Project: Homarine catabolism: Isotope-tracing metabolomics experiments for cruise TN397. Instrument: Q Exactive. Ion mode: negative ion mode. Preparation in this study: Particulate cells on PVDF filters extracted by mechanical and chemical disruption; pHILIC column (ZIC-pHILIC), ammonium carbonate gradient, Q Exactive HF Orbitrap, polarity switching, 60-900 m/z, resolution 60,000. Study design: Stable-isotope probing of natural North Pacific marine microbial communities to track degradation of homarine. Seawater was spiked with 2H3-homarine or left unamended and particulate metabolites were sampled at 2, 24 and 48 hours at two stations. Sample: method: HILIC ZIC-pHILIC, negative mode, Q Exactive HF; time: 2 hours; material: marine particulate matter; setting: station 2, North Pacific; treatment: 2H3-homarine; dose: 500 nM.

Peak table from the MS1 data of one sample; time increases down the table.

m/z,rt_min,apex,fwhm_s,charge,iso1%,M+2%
115.0753,23.45,3.6e5,108,1,10,-
61.0359,23.45,9.0e4,29,-,-,-
68.0242,23.45,5.9e4,19,-,-,-
220.0838,23.45,5.0e4,11,-,-,-
154.0250,23.45,4.8e4,19,-,-,-
117.9276,23.45,4.5e4,26,-,-,-
226.8937,23.45,4.3e4,28,-,-,-
158.0715,23.47,4.2e4,6,-,-,-
158.0463,23.48,6.5e4,23,-,-,-
93.0195,23.48,5.8e4,23,-,-,-
153.0660,23.48,5.2e4,64,-,-,-
232.0838,23.48,4.3e4,27,-,-,-
116.9274,23.50,2.4e5,33,-,-,-
92.0130,23.50,6.0e4,19,-,-,-
80.0242,23.50,5.4e4,29,-,-,-
200.0572,23.50,5.4e4,21,-,-,-
167.0454,23.50,5.2e4,40,-,-,-
83.0320,23.50,5.0e4,12,-,-,-
138.0380,23.50,4.3e4,7,-,-,-
61.0175,23.51,2.6e5,11,-,-,-
61.0088,23.51,1.3e5,26,-,-,-
211.9119,23.51,4.0e4,6,-,-,-
75.0075,23.55,5.0e5,110,-,-,-
170.0563,23.55,6.1e4,18,-,-,-
128.0455,23.55,4.2e4,8,-,-,-
214.0793,23.56,5.6e4,30,-,-,-
228.0696,23.56,4.4e4,31,-,-,-
61.0013,23.58,1.9e5,6,-,-,-
248.9658,23.58,4.9e4,15,-,-,-
163.0506,23.58,4.6e4,12,-,-,-
61.9981,23.59,9.3e4,8,-,-,-
214.0812,23.61,6.8e4,10,-,-,-
180.0773,23.61,4.7e4,8,-,-,-
227.0574,23.61,4.0e4,27,-,-,-
113.0345,23.62,4.5e5,30,-,-,-
61.1148,23.62,2.1e5,19,-,-,-
117.0197,23.62,9.6e4,5,-,-,-
92.9588,23.62,3.9e4,9,-,-,-
121.0033,23.62,3.9e4,42,-,-,-
61.0087,23.65,1.4e5,17,-,-,-
76.9968,23.65,4.2e4,17,-,-,-
117.0910,23.65,4.0e4,7,-,-,-
120.9713,23.67,5.0e4,106,-,-,-
96.0317,23.67,4.8e4,15,-,-,-
94.9919,23.68,2.8e5,22,-,-,-
61.0271,23.68,8.0e4,29,-,-,-
76.9688,23.68,4.7e4,19,-,-,-
152.9827,23.70,4.5e4,48,-,-,-
78.9579,23.70,4.3e4,7,-,-,-
142.0401,23.73,4.0e4,22,-,-,-
61.1149,23.75,2.0e5,6,-,-,-
61.9981,23.79,8.5e4,11,-,-,-
91.0209,23.81,2.8e5,236,-,-,-
115.0290,23.81,4.9e4,15,-,-,-
186.0779,23.81,4.5e4,20,-,-,-
101.0597,23.82,2.5e5,90,-,-,-
143.0704,23.82,4.5e4,15,-,-,-
99.0188,23.87,5.2e5,5,-,-,-
140.0343,23.87,5.6e4,20,-,-,-
189.0413,23.87,4.8e4,11,-,-,-
97.0396,23.93,5.3e5,22,-,-,-
61.1147,23.93,1.6e5,7,-,-,-
91.0306,23.93,4.8e4,6,-,-,-
117.0546,23.93,3.9e4,11,-,-,-
61.0037,23.96,7.2e4,9,-,-,-
208.9494,23.96,4.6e4,21,-,-,-
127.0391,23.98,4.2e4,7,-,-,-
68.0242,23.99,6.4e4,38,-,-,-
76.9968,23.99,5.8e4,11,-,-,-
248.9657,23.99,4.6e4,13,-,-,-
189.0412,24.01,4.4e4,6,-,-,-
138.0299,24.02,2.7e5,34,-,-,-
129.0295,24.02,1.7e5,56,-,-,-
126.0298,24.02,1.5e5,30,-,-,-
61.0087,24.02,1.2e5,14,-,-,-
168.0771,24.02,5.1e4,11,-,-,-
117.0199,24.02,4.8e4,14,-,-,-
110.0368,24.02,4.2e4,19,-,-,-
61.9981,24.04,9.4e4,31,-,-,-
61.0269,24.04,6.5e4,11,-,-,-
95.0603,24.04,5.8e4,65,-,-,-
144.0194,24.04,4.4e4,8,-,-,-
96.0317,24.04,4.2e4,11,-,-,-
148.9610,24.05,4.6e5,133,-,-,-
115.0058,24.05,4.5e4,50,-,-,-
87.0076,24.07,3.4e5,109,-,-,-
61.1148,24.07,2.0e5,24,-,-,-
129.0911,24.09,1.4e5,57,-,-,-
109.0145,24.09,4.9e4,7,-,-,-
144.0292,24.09,4.7e4,15,-,-,-
163.0505,24.09,4.2e4,31,-,-,-
125.0345,24.10,5.7e5,4,-,-,-
115.0753,24.12,4.2e5,36,1,10,-
87.0075,24.12,3.1e5,6,-,-,-
119.0352,24.12,4.5e4,13,-,-,-
114.0549,24.12,4.3e4,31,-,-,-
94.9919,24.13,2.7e5,11,-,-,-
172.0065,24.13,4.6e4,31,-,-,-
176.0571,24.13,4.4e4,36,-,-,-
106.0159,24.13,3.9e4,18,-,-,-
61.0167,24.15,5.0e5,21,-,-,-
135.9441,24.15,3.9e4,19,-,-,-
92.0494,24.16,1.7e5,79,-,-,-
217.0727,24.16,6.1e4,25,-,-,-
96.9763,24.16,4.2e4,21,-,-,-
248.9657,24.18,3.9e4,6,-,-,-
93.0194,24.19,4.7e4,36,-,-,-
142.0612,24.19,4.1e4,11,-,-,-
61.0173,24.22,3.5e5,11,-,-,-
200.0573,24.22,4.6e4,19,-,-,-
142.0401,24.22,4.5e4,20,-,-,-
112.0222,24.22,4.0e4,23,-,-,-
97.0396,24.24,5.7e5,9,-,-,-
94.9919,24.24,2.6e5,16,-,-,-
228.0697,24.24,5.0e4,38,-,-,-
114.0550,24.24,4.5e4,6,-,-,-
214.0800,24.25,6.2e4,32,-,-,-
140.0344,24.25,4.6e4,11,-,-,-
171.0406,24.25,4.2e4,7,-,-,-
219.0886,24.25,3.8e4,6,-,-,-
134.9601,24.27,9.4e4,86,-,-,-
84.0207,24.27,4.2e4,9,-,-,-
134.0237,24.27,4.0e4,7,-,-,-
166.0249,24.30,4.2e4,12,-,-,-
108.0192,24.32,5.5e5,43,-,-,-
113.0345,24.32,5.2e5,33,-,-,-
96.0079,24.32,5.0e5,37,-,-,-
119.0240,24.32,3.8e5,80,-,-,-
61.0269,24.32,8.9e4,14,-,-,-
165.0298,24.32,5.2e4,28,-,-,-
168.0771,24.32,4.7e4,16,-,-,-
114.0298,24.32,3.8e4,18,-,-,-
112.0393,24.33,1.7e5,81,-,-,-
122.0430,24.33,4.3e4,30,-,-,-
61.0267,24.36,8.9e4,19,-,-,-
102.0549,24.36,7.3e4,92,-,-,-
61.1145,24.38,1.4e5,4,-,-,-
141.0660,24.39,5.8e4,38,-,-,-
104.0341,24.39,4.1e4,8,-,-,-
134.0350,24.41,5.6e5,38,-,-,-
137.0346,24.41,4.7e5,72,-,-,-
137.0458,24.41,1.4e5,56,-,-,-
126.0186,24.41,1.2e5,69,-,-,-
132.0192,24.41,9.5e4,19,-,-,-
190.0616,24.41,6.1e4,70,-,-,-
117.0447,24.41,5.3e4,18,-,-,-
100.9981,24.41,5.1e4,23,-,-,-
171.0404,24.41,4.8e4,26,-,-,-
124.0028,24.41,4.3e4,13,-,-,-
157.0610,24.41,4.0e4,27,-,-,-
118.0035,24.41,3.9e4,9,-,-,-
87.0076,24.42,4.0e5,34,-,-,-
76.0028,24.42,3.2e5,52,-,-,-
189.0413,24.42,4.9e4,31,-,-,-
93.0195,24.42,4.5e4,18,-,-,-
106.0161,24.42,3.8e4,12,-,-,-
80.0242,24.44,5.7e4,29,-,-,-
121.0032,24.44,4.9e4,27,-,-,-
112.0267,24.44,4.0e4,34,-,-,-
61.1147,24.46,1.6e5,4,-,-,-
218.0680,24.46,3.9e4,5,-,-,-
142.0613,24.47,4.7e4,12,-,-,-
164.9387,24.49,4.2e4,19,-,-,-
99.0440,24.49,4.0e4,22,-,-,-
61.0015,24.52,2.8e5,12,-,-,-
84.0272,24.52,1.5e5,79,-,-,-
156.9422,24.52,3.8e4,15,-,-,-
117.0295,24.53,4.7e4,42,-,-,-
221.0677,24.55,4.8e4,19,-,-,-
117.0199,24.56,5.6e4,21,-,-,-
163.0504,24.58,4.0e4,7,-,-,-
140.0456,24.59,3.3e5,59,-,-,-
147.0554,24.59,5.1e4,11,-,-,-
216.0887,24.59,3.9e4,22,-,-,-
135.9817,24.61,5.9e4,24,-,-,-
186.0779,24.61,4.8e4,32,-,-,-
108.0385,24.61,4.0e4,10,-,-,-
94.9919,24.63,2.5e5,5,-,-,-
80.0242,24.64,4.6e4,9,-,-,-
134.0349,24.66,5.6e5,7,-,-,-
82.0399,24.66,4.2e5,67,-,-,-
122.0237,24.66,7.8e4,54,-,-,-
106.0154,24.66,3.8e4,10,-,-,-
122.0430,24.67,4.1e4,8,-,-,-
207.9529,24.67,4.1e4,9,-,-,-
169.0611,24.67,4.1e4,41,-,-,-
96.9763,24.67,3.9e4,20,-,-,-
61.0087,24.69,1.2e5,21,-,-,-
153.0661,24.69,5.7e4,27,-,-,-
115.0290,24.70,4.8e4,51,-,-,-
109.0225,24.70,3.8e4,13,-,-,-
98.0429,24.72,5.5e4,19,-,-,-
76.9901,24.73,5.6e5,5,-,-,-
168.0772,24.73,5.8e4,25,-,-,-
84.0443,24.73,4.3e4,14,-,-,-
153.0409,24.73,3.8e4,11,-,-,-
84.0079,24.75,3.1e5,79,-,-,-
84.0191,24.75,2.6e5,72,-,-,-
110.0236,24.75,2.3e5,67,-,-,-
61.1148,24.75,2.2e5,7,-,-,-
112.0029,24.75,1.4e5,60,-,-,-
213.0731,24.75,5.9e4,6,-,-,-
165.0298,24.75,4.9e4,17,-,-,-
132.0293,24.75,4.5e4,22,-,-,-
198.0514,24.75,4.4e4,9,-,-,-
113.0345,24.76,5.8e5,26,-,-,-
110.0348,24.76,4.9e5,24,-,-,-
127.0502,24.76,2.8e5,80,-,-,-
129.0295,24.76,2.4e5,51,-,-,-
98.0348,24.76,2.0e5,71,-,-,-
135.0190,24.76,1.6e5,67,-,-,-
158.0351,24.76,7.2e4,14,-,-,-
124.0031,24.76,6.1e4,21,-,-,-
93.0194,24.76,5.3e4,18,-,-,-
117.0294,24.76,4.9e4,14,-,-,-
143.0352,24.76,4.2e4,15,-,-,-
61.0007,24.78,4.7e5,84,-,-,-
232.0838,24.78,4.5e4,6,-,-,-
97.0032,24.79,1.4e5,68,-,-,-
61.0269,24.79,7.5e4,27,-,-,-
117.0199,24.79,6.7e4,14,-,-,-
76.9901,24.81,5.6e5,6,-,-,-
107.0355,24.81,5.2e5,7,-,-,-
130.0136,24.81,4.9e4,18,-,-,-
61.0174,24.83,3.0e5,6,-,-,-
94.0286,24.83,2.9e5,75,-,-,-
120.0192,24.83,2.2e5,61,-,-,-
207.0884,24.83,5.1e4,36,-,-,-
66.0085,24.84,5.4e5,33,-,-,-
105.0447,24.84,4.2e5,30,-,-,-
123.0189,24.84,3.3e5,66,-,-,-
108.0444,24.84,6.5e4,41,-,-,-
140.0343,24.84,6.3e4,29,-,-,-
163.0504,24.84,5.7e4,13,-,-,-
117.0447,24.84,4.6e4,25,-,-,-
119.0352,24.84,4.5e4,10,-,-,-
110.0368,24.84,4.3e4,5,-,-,-
226.8943,24.84,3.8e4,31,-,-,-
124.0142,24.86,8.9e4,30,-,-,-
107.0355,24.87,5.7e5,5,-,-,-
139.0503,24.87,2.8e5,73,-,-,-
94.0035,24.87,2.0e5,28,-,-,-
102.0185,24.87,1.7e5,60,-,-,-
208.9496,24.87,5.4e4,27,-,-,-
166.0250,24.87,5.0e4,13,-,-,-
113.0345,24.89,5.5e5,6,-,-,-
141.0660,24.89,6.0e4,20,-,-,-
196.0723,24.89,4.9e4,10,-,-,-
96.0191,24.90,1.0e5,54,-,-,-
172.0510,24.90,5.1e4,6,-,-,-
112.0222,24.90,4.0e4,8,-,-,-
142.0401,24.92,3.8e4,5,-,-,-
121.0397,24.93,4.8e5,80,-,-,-
135.9441,24.93,4.3e4,9,-,-,-
